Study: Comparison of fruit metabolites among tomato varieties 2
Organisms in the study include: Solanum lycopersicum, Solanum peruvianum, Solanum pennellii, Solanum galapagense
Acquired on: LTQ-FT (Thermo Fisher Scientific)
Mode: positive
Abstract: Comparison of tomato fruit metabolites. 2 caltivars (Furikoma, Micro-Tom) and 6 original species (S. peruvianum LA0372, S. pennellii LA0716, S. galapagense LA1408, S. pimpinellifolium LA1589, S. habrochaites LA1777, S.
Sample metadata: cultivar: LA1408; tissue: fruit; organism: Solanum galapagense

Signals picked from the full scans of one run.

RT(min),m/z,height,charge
3.17,821.913,7.5e3,-
3.17,266.958,4.5e3,-
3.20,377.043,8.7e3,-
3.20,819.923,8.0e3,-
3.23,579.271,5.7e3,-
3.23,811.887,4.8e3,-
3.29,547.939,5.0e3,-
3.37,376.039,5.2e4,-
3.37,553.268,2.8e4,-
3.40,810.380,4.4e4,2
3.40,236.184,3.8e4,-
3.40,312.999,1.7e4,-
3.43,609.242,1.2e4,-
3.43,1080.891,8.6e3,-
3.43,541.284,7.9e3,-
3.43,625.282,6.4e3,-
3.43,307.991,5.5e3,-
3.49,1218.571,2.1e4,-
3.49,1217.511,5.7e3,-
3.54,1118.734,1.2e4,-
3.54,378.031,1.0e4,-
3.60,810.435,3.3e4,-
3.60,1101.661,1.4e4,-
3.60,1115.565,1.1e4,-
3.60,1361.773,1.1e4,-
3.60,818.396,1.0e4,-
3.60,376.034,8.4e3,-
3.60,811.453,8.4e3,-
3.60,540.603,3.3e3,-
3.63,265.954,6.0e4,-
3.63,269.948,2.0e4,-
3.66,553.252,7.3e3,-
3.66,1123.642,5.3e3,-
3.66,547.937,5.2e3,-
3.71,265.955,4.7e4,-
3.71,313.992,1.0e4,-
3.71,553.933,1.0e4,-
3.71,309.988,6.8e3,-
3.71,1115.019,4.7e3,-
3.74,1219.578,1.1e4,-
